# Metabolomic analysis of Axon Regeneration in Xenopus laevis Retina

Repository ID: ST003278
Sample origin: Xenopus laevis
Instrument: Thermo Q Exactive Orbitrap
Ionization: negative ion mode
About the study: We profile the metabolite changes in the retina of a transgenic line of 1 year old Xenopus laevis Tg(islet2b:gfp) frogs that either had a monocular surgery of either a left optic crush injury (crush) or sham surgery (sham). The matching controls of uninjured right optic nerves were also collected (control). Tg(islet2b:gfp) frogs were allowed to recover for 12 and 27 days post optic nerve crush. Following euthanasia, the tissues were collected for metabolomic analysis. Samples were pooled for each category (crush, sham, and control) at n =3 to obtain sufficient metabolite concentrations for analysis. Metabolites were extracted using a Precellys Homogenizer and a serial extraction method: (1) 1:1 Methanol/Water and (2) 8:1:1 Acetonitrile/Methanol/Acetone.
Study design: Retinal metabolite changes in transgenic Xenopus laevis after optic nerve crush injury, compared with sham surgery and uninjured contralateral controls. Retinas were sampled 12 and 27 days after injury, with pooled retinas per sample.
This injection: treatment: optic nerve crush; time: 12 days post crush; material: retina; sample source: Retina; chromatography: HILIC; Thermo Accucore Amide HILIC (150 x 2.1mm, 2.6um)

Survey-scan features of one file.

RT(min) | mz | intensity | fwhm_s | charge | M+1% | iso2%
3.27 | 116.0341 | 2.9e5 | 21 | - | - | -
3.27 | 164.1015 | 2.2e5 | 27 | - | - | -
3.27 | 144.9908 | 1.4e5 | 42 | - | - | -
3.27 | 127.0138 | 1.0e5 | 32 | - | - | -
3.29 | 196.8421 | 2.0e5 | 44 | - | - | -
3.29 | 187.0969 | 1.8e5 | 36 | - | - | -
3.29 | 194.9880 | 7.4e4 | 14 | - | - | -
3.29 | 73.9692 | 5.3e4 | 12 | - | - | -
3.31 | 392.1924 | 1.3e5 | 23 | - | - | -
3.31 | 471.7096 | 5.6e4 | 7 | - | - | -
3.33 | 441.6811 | 1.5e5 | 10 | - | - | -
3.33 | 159.0652 | 9.9e4 | 17 | - | - | -
3.34 | 91.0252 | 2.3e5 | 15 | - | - | -
3.34 | 91.0214 | 2.1e5 | 7 | - | - | -
3.34 | 325.1843 | 1.4e5 | 24 | - | - | -
3.34 | 170.8700 | 8.5e4 | 9 | - | - | -
3.34 | 264.1354 | 8.3e4 | 20 | - | - | -
3.36 | 91.0176 | 2.6e5 | 5 | - | - | -
3.36 | 374.3277 | 9.5e4 | 9 | - | - | -
3.36 | 339.1999 | 7.4e4 | 17 | - | - | -
3.38 | 311.1688 | 1.3e5 | 23 | - | - | -
3.40 | 91.0194 | 2.0e5 | 7 | - | - | -
3.40 | 90.9832 | 1.7e5 | 18 | - | - | -
3.41 | 116.9273 | 1.4e5 | 31 | - | - | -
3.43 | 87.7156 | 1.2e5 | 25 | - | - | -
3.43 | 158.0814 | 9.7e4 | 6 | - | - | -
3.45 | 211.0646 | 6.6e4 | 7 | - | - | -
3.50 | 231.9314 | 1.2e5 | 15 | - | - | -
3.50 | 168.9886 | 5.5e4 | 15 | - | - | -
3.52 | 87.7192 | 7.8e4 | 6 | - | - | -
3.52 | 179.9020 | 7.3e4 | 24 | - | - | -
3.54 | 145.9407 | 1.4e5 | 7 | - | - | -
3.54 | 105.9592 | 1.4e5 | 7 | - | - | -
3.54 | 789.4581 | 1.2e5 | 25 | - | - | -
3.54 | 111.0188 | 1.1e5 | 42 | - | - | -
3.54 | 71.0125 | 6.9e4 | 18 | - | - | -
3.55 | 212.9787 | 2.1e5 | 42 | - | - | -
3.55 | 162.9815 | 1.9e5 | 36 | - | - | -
3.55 | 87.7200 | 1.3e5 | 5 | - | - | -
3.55 | 789.4788 | 7.5e4 | 9 | - | - | -
